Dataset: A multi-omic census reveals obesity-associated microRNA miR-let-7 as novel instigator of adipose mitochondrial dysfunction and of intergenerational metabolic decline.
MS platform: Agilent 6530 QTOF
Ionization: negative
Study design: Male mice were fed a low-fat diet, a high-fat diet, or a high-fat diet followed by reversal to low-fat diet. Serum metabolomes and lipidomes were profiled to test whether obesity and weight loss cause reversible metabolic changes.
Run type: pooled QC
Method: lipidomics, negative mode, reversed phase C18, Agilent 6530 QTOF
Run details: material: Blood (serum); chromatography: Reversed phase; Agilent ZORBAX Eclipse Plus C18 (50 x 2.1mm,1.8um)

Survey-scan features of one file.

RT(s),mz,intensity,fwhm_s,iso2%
719,449.011,1.7e3,9,-
720,225.998,1.7e3,36,-
720,551.220,1.6e3,5,-
720,463.186,1.2e3,4,-
720,465.016,1.4e3,10,-
720,489.291,1.1e3,10,-
721,352.214,1.5e3,31,-
721,198.040,1.1e3,9,-
721,101.020,1.9e3,9,-
721,353.208,1.3e3,10,-
721,769.005,1.1e3,8,-
722,423.131,1.7e3,13,-
722,227.202,1.3e3,17,-
722,693.015,1.3e3,18,-
722,1119.023,1.1e3,7,-
722,299.146,1.5e3,5,-
722,718.018,1.1e3,33,-
723,311.166,1.3e3,3,-
723,650.994,1.2e3,56,-
723,627.221,1.1e3,5,-
723,101.001,2.5e3,26,-
723,373.202,1.2e3,15,-
723,284.266,1.1e3,16,-
724,798.044,2.3e3,49,-
724,221.004,1.5e3,5,-
724,146.969,1.2e3,4,-
724,341.111,2.0e3,53,-
724,375.180,1.7e3,31,-
724,401.137,1.2e3,4,-
725,375.001,1.9e3,8,-
725,472.008,1.9e3,85,-
725,356.967,1.8e3,26,-
725,587.003,2.5e3,119,-
725,282.976,2.0e3,71,-
725,642.996,1.9e3,214,-
725,855.000,1.7e3,69,-
725,202.033,1.1e3,5,-
725,581.040,1.9e3,14,-
725,522.998,1.8e3,5,-
725,687.004,1.7e3,55,-
726,449.016,1.6e3,16,-
726,469.269,1.3e3,4,-
726,768.997,1.3e3,6,-
726,195.088,1.2e3,10,-
726,387.201,2.9e3,4,-
726,511.020,1.7e3,20,-
726,238.997,1.4e3,3,-
726,401.132,1.4e3,6,-
726,212.103,1.3e3,8,-
726,234.977,1.1e3,10,-
727,221.001,1.4e3,4,-
727,489.286,1.2e3,8,-
727,159.079,2.5e3,4,-
727,629.018,1.4e3,19,-
727,1080.982,1.2e3,42,-
728,396.987,1.2e3,17,-
728,827.014,1.2e3,21,-
728,155.029,1.7e3,10,-
729,288.012,3.2e3,5,-
729,538.026,1.4e3,25,-
729,239.003,1.3e3,3,-
730,523.003,1.8e3,6,-
730,174.004,1.3e3,11,-
730,192.962,1.1e3,38,-
730,358.997,2.3e3,21,-
730,203.103,1.3e3,33,-
730,340.128,1.2e3,27,-
731,440.999,2.3e3,17,-
731,146.973,1.5e3,24,-
731,446.201,1.5e3,8,-
731,227.201,1.4e3,3,-
731,775.012,1.1e3,6,-
731,551.221,1.8e3,10,-
731,464.136,1.5e3,67,-
731,151.000,1.3e3,17,-
731,169.061,1.2e3,7,-
732,337.233,1.3e3,16,-
732,469.275,1.3e3,7,-
733,101.000,2.5e3,10,-
733,865.024,1.5e3,66,-
733,949.009,1.4e3,83,-
733,195.085,1.2e3,3,-
733,171.100,1.2e3,7,-
733,447.024,3.0e3,16,-
733,307.029,2.4e3,55,-
733,197.965,1.6e3,43,-
733,410.314,1.1e3,24,-
734,833.011,2.4e3,152,-
734,465.020,1.3e3,14,-
734,383.017,1.1e3,3,-
734,915.012,1.5e3,101,-
734,401.135,1.2e3,5,-
734,650.995,1.1e3,9,-
735,297.085,1.3e3,19,-
736,374.997,2.1e3,20,-
736,308.001,1.8e3,21,-
736,179.060,1.4e3,23,-
736,282.978,2.0e3,16,-
736,880.044,1.4e3,65,-
736,711.026,1.1e3,10,-
737,301.009,1.6e3,61,-
737,636.014,1.6e3,55,-
737,212.099,1.3e3,16,-
737,101.001,2.6e3,29,-
737,155.030,1.8e3,8,-
738,155.002,3.0e3,31,-
738,383.014,1.2e3,39,-
738,241.092,1.1e3,5,-
739,633.227,1.3e3,7,-
739,288.016,3.0e3,4,-
739,283.032,2.7e3,4,-
739,356.970,1.6e3,7,-
739,382.134,1.3e3,25,-
740,225.025,2.0e3,8,-
740,113.991,2.0e3,41,-
740,486.991,1.1e3,20,-
740,464.138,1.7e3,35,-
740,921.027,1.2e3,22,-
740,827.011,1.1e3,13,-
740,1079.005,1.1e3,27,-
741,238.999,1.5e3,2,-
741,169.062,1.2e3,9,-
741,446.982,2.1e3,2,-
741,225.997,1.7e3,16,-
741,253.032,1.7e3,7,-
741,221.008,1.1e3,4,-
742,469.206,2.2e3,9,-
742,487.306,1.9e3,68,-
742,605.005,1.7e3,3,-
742,650.993,1.3e3,6,-
742,308.000,1.7e3,7,-
742,839.028,1.7e3,82,-
742,221.003,1.5e3,14,-
742,483.139,1.2e3,16,-
742,401.134,1.1e3,8,-
743,365.030,2.8e3,103,-
743,102.935,1.2e3,5,-
743,284.268,1.1e3,20,-
743,358.994,2.2e3,5,-
743,441.002,1.6e3,3,-
743,693.014,1.4e3,13,-
743,146.974,1.2e3,9,-
743,171.098,1.2e3,19,-
744,159.080,2.4e3,7,-
744,520.969,2.4e3,78,-
744,174.005,1.2e3,17,-
744,403.122,1.1e3,18,-
745,271.087,1.6e3,26,-
745,241.096,1.4e3,10,-
745,447.026,2.9e3,3,-
746,657.015,1.1e3,10,-
746,449.013,1.7e3,9,-
746,138.022,1.2e3,22,-
747,711.018,1.4e3,85,-
747,889.000,1.1e3,19,-
747,529.015,1.9e3,24,-
747,308.007,1.4e3,4,-
747,142.119,1.3e3,16,-
748,181.071,1.3e3,4,-
748,353.210,1.2e3,4,-
748,209.006,2.0e3,79,-
748,745.029,1.5e3,11,-
748,170.009,1.4e3,37,-
749,274.965,1.1e3,17,-
749,225.025,2.3e3,14,-
750,203.033,1.9e3,56,-
750,604.999,1.9e3,12,-
750,221.003,1.6e3,5,-
750,283.034,2.8e3,5,-
751,401.136,1.2e3,16,-
751,117.052,1.2e3,8,-
751,240.099,2.4e3,96,-
751,155.030,1.6e3,5,-
751,309.175,1.5e3,20,-
751,478.988,1.4e3,3,-
752,440.999,2.1e3,26,-
752,239.001,1.3e3,10,-
752,102.936,1.3e3,16,-
752,482.152,1.3e3,8,-
752,547.020,1.3e3,34,-
752,636.015,1.5e3,15,-
752,352.215,1.4e3,30,-
753,325.183,1.2e3,7,-
753,212.099,1.1e3,7,-
753,198.043,1.1e3,10,-
753,297.086,1.1e3,19,-
754,915.008,1.6e3,15,-
754,745.015,1.3e3,3,-
754,469.205,2.5e3,11,-
754,225.998,1.9e3,14,-
754,663.029,1.4e3,10,-
754,181.073,1.3e3,4,-
754,270.091,1.3e3,13,-
755,423.128,1.6e3,26,-
755,382.134,1.4e3,13,-
755,195.089,1.1e3,7,-
755,875.008,1.1e3,12,-
755,827.020,1.1e3,5,-
755,415.308,1.1e3,38,-
756,732.994,1.5e3,105,-
